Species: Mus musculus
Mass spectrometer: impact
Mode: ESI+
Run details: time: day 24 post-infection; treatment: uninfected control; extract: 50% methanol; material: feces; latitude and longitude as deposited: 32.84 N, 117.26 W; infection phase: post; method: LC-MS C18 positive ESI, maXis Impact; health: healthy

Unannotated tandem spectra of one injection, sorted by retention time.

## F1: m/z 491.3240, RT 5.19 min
(84.0854) 23
(128.0758) 31
(128.1118) 18
(130.0907) 44
(149.1008) 17
(183.1897) 34
(234.1526) 35
(255.1728) 90
(256.1763) 17
(327.1973) 34
(389.2109) 17
(404.2331) 23
(405.2390) 21
(447.2378) 17
(465.2542) 26
(473.3038) 100
(474.3073) 31
(489.3182) 23

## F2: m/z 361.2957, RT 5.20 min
(72.0864) 13
(81.0735) 5
(95.0906) 8
(109.1057) 7
(119.0893) 7
(123.1221) 5
(147.0866) 6
(161.0996) 5
(163.0812) 5
(175.0796) 6
(273.1872) 7
(306.2835) 10
(324.2921) 100
(325.2963) 22
(341.3188) 37
(342.3188) 9
(344.2605) 8
(359.3285) 5

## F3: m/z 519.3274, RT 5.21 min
(148.0086) 3
(171.0962) 2
(197.1128) 3
(197.1305) 3
(200.1465) 2
(215.1218) 4
(227.1576) 3
(328.2042) 3
(447.2953) 100
(448.2979) 24
(449.3024) 5
(517.3511) 4

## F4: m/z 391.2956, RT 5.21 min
(105.0749) 15
(107.0904) 15
(121.1056) 13
(133.1055) 30
(135.1209) 18
(145.1062) 22
(147.1207) 27
(159.1210) 65
(161.1370) 28
(173.1369) 19
(195.1420) 12
(199.1524) 22
(213.1671) 18
(337.2547) 18
(353.2504) 15
(355.2660) 100
(356.2698) 26
(373.2771) 15

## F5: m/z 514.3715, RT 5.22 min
(103.0806) 11
(112.1180) 3
(117.0955) 5
(131.0746) 78
(132.0786) 5
(146.1008) 2
(175.1368) 3
(189.1168) 4
(259.1830) 8
(287.1805) 4
(310.1828) 3
(327.1761) 3
(369.2187) 3
(415.2242) 6
(447.2952) 100
(464.2825) 2
(465.2552) 3
(512.2748) 19

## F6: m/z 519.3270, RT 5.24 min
(447.2953) 100
(448.2989) 25
(449.3014) 4
(517.3506) 4

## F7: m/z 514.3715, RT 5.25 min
(103.0803) 13
(112.1166) 11
(116.0748) 4
(117.0955) 4
(131.0749) 76
(132.0788) 5
(146.1015) 7
(175.1370) 3
(189.1155) 5
(229.1583) 2
(259.1839) 47
(260.1861) 6
(287.1795) 15
(288.1817) 3
(447.2943) 100
(512.2761) 4

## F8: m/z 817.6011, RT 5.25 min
(159.1211) 6
(161.1362) 2
(319.2451) 2
(337.2554) 15
(338.2585) 4
(343.2656) 2
(355.2658) 100
(356.2692) 27
(357.2722) 3
(373.2764) 80
(374.2795) 22
(375.2821) 3
(391.2867) 28
(392.2905) 8

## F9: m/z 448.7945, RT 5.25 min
(124.0807) 25
(135.1210) 7
(140.1114) 13
(147.1221) 10
(159.1209) 13
(161.1375) 6
(195.1430) 5
(253.1934) 8
(337.2544) 5
(355.2663) 23
(356.2674) 8
(373.2774) 6
(410.2552) 6
(411.2231) 11
(429.2337) 30
(430.2369) 7
(446.2679) 10
(447.2428) 100

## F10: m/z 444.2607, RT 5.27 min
(94.0705) 3
(120.0864) 3
(122.0644) 19
(124.0806) 8
(138.0957) 100
(139.0989) 9
(140.1115) 15
(207.1529) 18
(208.1572) 3
(233.1683) 2
(235.1476) 6
(251.1785) 41
(252.1813) 11
(253.1945) 3
(279.1730) 10
(297.1856) 3
(355.2670) 3
(400.2253) 3

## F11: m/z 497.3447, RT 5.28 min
(103.0802) 23
(119.0896) 6
(126.0272) 9
(131.0748) 100
(132.0775) 6
(147.1205) 9
(149.1013) 23
(159.1201) 8
(175.1154) 7
(189.1304) 11
(335.1532) 7
(339.2686) 8
(351.1682) 10
(447.2450) 6
(464.2841) 13
(465.2548) 7
(466.2573) 10
(495.2689) 9

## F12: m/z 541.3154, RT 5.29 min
(116.0757) 17
(120.0857) 12
(122.0653) 9
(131.0737) 4
(138.0956) 54
(139.0985) 5
(140.1119) 11
(207.1529) 14
(235.1474) 13
(251.1786) 100
(252.1810) 18
(263.1424) 17
(279.1732) 48
(280.1771) 9
(398.2469) 5
(426.2405) 23
(427.2427) 6
(466.3167) 4

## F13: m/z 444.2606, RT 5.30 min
(120.0873) 8
(122.0645) 22
(124.0800) 11
(138.0957) 100
(139.0995) 11
(140.1109) 19
(207.1520) 18
(235.1465) 7
(251.1793) 49
(252.1821) 9
(253.1977) 8
(279.1721) 9
(318.1846) 12
(335.1900) 17
(336.1944) 24
(337.1988) 10
(353.2024) 15
(354.2065) 22

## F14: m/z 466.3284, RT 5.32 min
(85.0337) 56
(86.0364) 4
(123.0485) 100
(124.0512) 7
(137.0642) 5
(144.1065) 18
(163.0799) 8
(277.2196) 23
(278.2227) 7
(305.2139) 98
(306.2170) 19
(319.2137) 7
(337.2237) 13
(338.2269) 4
(355.2652) 4
(407.2458) 22
(408.2495) 5
(447.2430) 10

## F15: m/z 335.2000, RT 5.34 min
(81.0734) 21
(105.0752) 26
(110.9803) 27
(119.0890) 23
(123.0467) 23
(128.9892) 37
(133.1004) 22
(146.9984) 33
(147.1219) 19
(165.0118) 23
(173.1349) 21
(174.9994) 23
(202.0459) 19
(207.0602) 25
(295.1248) 25
(317.1823) 100
(333.1785) 25
(333.2132) 20

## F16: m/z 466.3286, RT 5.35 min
(85.0336) 58
(86.0345) 5
(119.0888) 4
(123.0487) 100
(124.0510) 11
(137.0637) 6
(144.1058) 9
(145.1077) 4
(149.0629) 6
(163.0794) 8
(277.2199) 17
(278.2220) 6
(305.2135) 81
(306.2170) 25
(319.2136) 9
(337.2255) 17
(338.2304) 4
(407.2467) 19

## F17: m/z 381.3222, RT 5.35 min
(72.0868) 10
(135.0851) 12
(147.0857) 10
(149.1005) 13
(151.0797) 48
(161.1026) 8
(163.0795) 40
(175.1164) 11
(229.1975) 11
(247.2093) 17
(257.1916) 13
(275.2035) 29
(292.2303) 24
(346.2759) 100
(347.2806) 21
(363.3036) 88
(364.3050) 19
(379.2473) 12

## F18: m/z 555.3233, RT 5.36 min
(85.0325) 68
(105.0733) 19
(109.1060) 21
(119.0900) 49
(122.0318) 32
(130.0542) 100
(130.0910) 19
(133.1057) 36
(144.1065) 53
(145.1073) 22
(147.1224) 20
(160.0460) 19
(164.0405) 32
(189.1682) 95
(333.2075) 68
(426.2691) 18
(502.3018) 17
(553.3158) 27

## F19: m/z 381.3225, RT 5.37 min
(72.0871) 16
(123.0842) 12
(135.0844) 19
(147.0846) 13
(149.1002) 13
(151.0788) 61
(163.0796) 54
(164.0813) 10
(165.0944) 15
(175.1159) 14
(247.2081) 19
(257.1923) 21
(275.2036) 50
(292.2293) 32
(346.2763) 98
(347.2814) 22
(363.3027) 100
(364.3042) 20

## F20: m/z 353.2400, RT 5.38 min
(107.0904) 20
(109.1070) 12
(121.1052) 14
(131.0908) 17
(133.1057) 17
(135.1220) 25
(147.1226) 28
(151.0424) 17
(159.1184) 20
(161.1366) 19
(175.1533) 17
(179.0368) 20
(197.1366) 14
(299.2399) 20
(317.1805) 25
(335.1943) 100
(351.1865) 13
(351.2123) 25

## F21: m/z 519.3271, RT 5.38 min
(188.0752) 2
(335.1910) 5
(353.2027) 4
(425.3025) 2
(445.2803) 24
(446.2840) 5
(447.2934) 100
(448.2978) 23
(449.3007) 2
(516.3143) 3
(516.3420) 4
(517.3019) 39
(517.3484) 23

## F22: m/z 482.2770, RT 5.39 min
(86.1015) 4
(158.1009) 10
(160.0793) 3
(169.1373) 4
(176.1109) 22
(177.1147) 3
(188.1475) 7
(241.1585) 3
(245.1674) 6
(289.1934) 20
(290.1971) 4
(317.1819) 20
(318.1873) 4
(335.1919) 100
(336.1949) 16
(337.1963) 3
(353.2020) 79
(354.2047) 14

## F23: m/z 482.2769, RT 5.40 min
(86.1006) 3
(158.1009) 7
(169.1366) 2
(176.1113) 14
(177.1141) 2
(188.1476) 8
(241.1584) 6
(245.1680) 4
(289.1931) 13
(290.1985) 2
(317.1815) 21
(318.1862) 4
(335.1919) 100
(336.1945) 14
(337.1950) 2
(353.2024) 75
(354.2062) 12
(355.2072) 3

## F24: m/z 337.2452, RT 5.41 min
(79.0618) 5
(95.0893) 7
(109.1042) 5
(119.0897) 5
(123.0486) 8
(128.9892) 12
(133.1052) 9
(147.0055) 5
(149.0635) 9
(163.0789) 7
(165.0118) 10
(175.1200) 5
(177.0586) 5
(189.0570) 6
(249.1122) 6
(317.1808) 20
(319.1931) 5
(335.1919) 100

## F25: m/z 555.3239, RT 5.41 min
(85.0336) 62
(107.0917) 21
(119.0904) 21
(122.0328) 28
(130.0532) 88
(130.0911) 20
(133.1064) 24
(144.1056) 44
(183.0692) 21
(189.1672) 45
(203.1822) 26
(277.0890) 48
(333.2064) 100
(334.2130) 30
(552.3117) 21
(552.3723) 20
(553.2478) 21
(553.3070) 28

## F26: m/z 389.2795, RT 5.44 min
(105.0742) 21
(107.0904) 21
(119.0906) 24
(133.1057) 23
(135.1205) 16
(145.1053) 22
(147.1210) 46
(159.1211) 34
(161.1366) 43
(199.1529) 18
(207.1422) 25
(213.1673) 24
(231.1782) 18
(247.1733) 21
(351.3105) 17
(353.2508) 26
(355.2663) 100
(356.2686) 18

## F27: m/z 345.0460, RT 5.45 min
(107.0877) 5
(119.0910) 5
(121.1065) 4
(133.1057) 5
(135.0859) 4
(146.0648) 6
(147.1192) 5
(240.2365) 29
(241.0459) 87
(241.2366) 6
(242.0483) 11
(258.0070) 42
(259.0104) 9
(260.0067) 5
(299.0333) 100
(300.0394) 17
(301.0345) 6
(330.2823) 9

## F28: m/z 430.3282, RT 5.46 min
(85.0339) 32
(107.0908) 8
(145.1065) 9
(147.1208) 10
(159.1204) 10
(161.1358) 8
(199.1513) 8
(245.1585) 8
(247.1731) 10
(287.2244) 22
(325.2374) 10
(355.2658) 100
(356.2700) 51
(357.2722) 14
(373.2760) 10
(374.2787) 9
(411.2217) 27
(412.2245) 7

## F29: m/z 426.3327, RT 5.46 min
(119.0901) 4
(145.1052) 4
(147.1207) 5
(159.1212) 5
(161.1370) 4
(199.1533) 4
(213.1668) 6
(227.1825) 3
(245.1570) 7
(247.1725) 3
(261.1889) 4
(319.2423) 3
(337.2560) 4
(355.2658) 100
(356.2687) 25
(357.2720) 3
(373.2744) 13
(411.2230) 5

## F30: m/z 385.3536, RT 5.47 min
(72.0879) 12
(83.0920) 4
(95.0911) 8
(105.0755) 5
(107.0904) 4
(109.1054) 5
(121.1061) 9
(135.1208) 6
(145.1057) 5
(161.1360) 4
(332.2946) 8
(350.3070) 100
(351.3122) 26
(352.3152) 4
(367.2258) 5
(367.3343) 59
(368.3314) 11
(383.2422) 100
